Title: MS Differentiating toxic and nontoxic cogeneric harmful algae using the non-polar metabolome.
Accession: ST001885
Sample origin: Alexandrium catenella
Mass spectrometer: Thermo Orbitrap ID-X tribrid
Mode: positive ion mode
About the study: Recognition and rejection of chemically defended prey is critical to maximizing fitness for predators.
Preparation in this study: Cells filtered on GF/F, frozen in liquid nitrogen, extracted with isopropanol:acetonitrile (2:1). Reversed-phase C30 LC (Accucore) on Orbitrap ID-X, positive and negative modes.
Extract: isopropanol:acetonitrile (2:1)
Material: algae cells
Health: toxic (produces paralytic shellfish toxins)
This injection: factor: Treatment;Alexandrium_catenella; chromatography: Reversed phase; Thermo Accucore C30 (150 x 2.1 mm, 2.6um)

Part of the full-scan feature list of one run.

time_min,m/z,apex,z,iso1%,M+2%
7.16,936.765,1.1e7,1,54,-
7.16,1703.319,9.2e6,1,100,81
7.16,948.786,6.2e6,1,36,18
7.17,886.692,9.3e8,1,63,20
7.17,956.770,6.0e7,1,67,25
7.17,970.786,3.2e7,1,67,27
7.17,944.770,1.6e7,1,65,21
7.17,891.647,1.0e7,1,70,24
7.18,928.760,1.5e7,1,61,-
7.18,914.723,1.3e7,1,66,21
7.18,874.692,5.4e6,1,46,-
7.18,865.632,4.9e6,1,83,-
7.19,954.776,3.9e7,1,67,15
7.20,980.791,9.9e6,1,65,13
7.21,964.739,2.9e7,1,67,24
7.21,1202.335,1.8e7,1,100,84
7.22,938.723,2.1e7,1,70,20
7.22,959.731,4.7e6,1,70,23
7.23,1014.754,1.7e8,1,74,28
7.23,1084.833,6.5e6,1,85,42
7.23,1098.848,4.8e6,1,91,30
7.23,391.284,4.7e6,-,-,-
7.23,1019.710,4.3e6,1,67,22
7.24,838.692,3.0e7,1,66,17
7.24,699.596,1.5e7,1,46,9
7.24,938.781,1.1e7,1,68,-
7.24,786.701,7.7e6,1,57,12
7.26,888.708,3.5e8,1,64,20
7.26,862.692,1.5e8,1,62,20
7.26,958.786,2.9e7,1,65,23
7.26,972.801,1.7e7,1,72,26
7.26,932.770,1.4e7,1,63,18
7.26,893.663,9.4e6,1,65,18
7.26,946.786,7.9e6,1,66,-
7.26,916.739,6.6e6,-,-,-
7.27,836.734,7.5e6,1,54,-
7.27,932.828,5.5e6,1,62,24
7.27,1534.153,5.3e6,1,119,67
7.29,786.661,5.7e7,1,52,16
7.29,856.739,7.7e6,1,56,22
7.29,912.708,4.6e6,1,66,-
7.29,870.755,4.6e6,1,66,19
7.30,990.754,8.8e7,1,71,26
7.30,812.677,1.4e7,1,64,14
7.30,941.742,1.1e7,1,29,14
7.30,1060.833,5.2e6,1,82,26
7.31,1040.770,1.1e8,1,76,30
7.31,936.765,5.7e6,1,74,-
7.31,1110.848,4.7e6,1,72,41
7.33,1017.773,6.5e6,1,33,-
7.34,1277.354,1.8e7,1,97,64
7.34,1276.353,1.4e7,-,-,-
7.35,864.708,3.6e7,1,61,18
7.35,998.817,1.8e7,1,75,27
7.35,934.786,5.4e6,1,53,18
7.36,914.723,4.1e8,1,66,22
7.36,984.801,3.3e7,1,68,25
7.36,919.678,1.0e7,1,74,26
7.36,942.754,8.0e6,-,-,-
7.36,1811.413,4.5e6,1,117,81
7.36,838.692,2.9e7,1,61,20
7.38,908.792,3.3e7,1,60,15
7.38,882.776,1.2e7,1,65,17
7.38,913.747,4.9e6,-,-,-
7.39,788.677,4.0e7,1,56,14
7.39,1066.786,1.4e7,1,81,33
7.39,858.755,7.2e6,1,47,16
7.40,967.757,1.1e7,1,31,-
7.40,814.692,5.3e6,-,-,-
7.40,992.770,4.5e6,1,73,-
7.41,840.708,2.3e7,1,59,18
7.41,1042.786,8.9e6,1,80,29
7.41,895.679,6.1e6,1,61,24
7.42,890.723,2.5e8,1,62,19
7.42,960.801,2.6e7,1,72,26
7.42,974.817,1.4e7,1,70,25
7.45,940.739,6.5e8,1,69,24
7.45,1010.817,5.2e7,1,72,27
7.45,1024.833,2.9e7,1,71,28
7.45,1351.373,2.3e7,1,86,67
7.45,1350.372,1.5e7,-,-,-
7.45,1813.426,1.0e7,1,99,67
7.45,1863.444,9.7e6,1,127,90
7.45,1837.428,6.3e6,1,124,-
7.45,1811.412,4.3e6,1,119,-
7.47,888.708,1.0e8,1,67,-
7.47,966.754,1.7e7,1,56,-
7.47,958.786,1.3e7,1,75,-
7.47,972.801,6.4e6,1,77,-
7.47,892.797,4.3e6,1,85,29
7.47,986.817,7.8e6,1,71,-
7.47,945.694,7.7e6,1,75,-
7.48,1567.038,1.0e7,1,89,49
7.49,814.692,6.6e7,1,56,16
7.49,884.771,9.1e6,1,65,15
7.49,1404.984,8.4e6,1,97,47
7.49,898.786,4.7e6,1,77,22
7.50,992.770,3.0e7,1,71,26
7.54,892.739,7.2e7,1,61,19
7.54,867.727,3.4e7,1,32,7
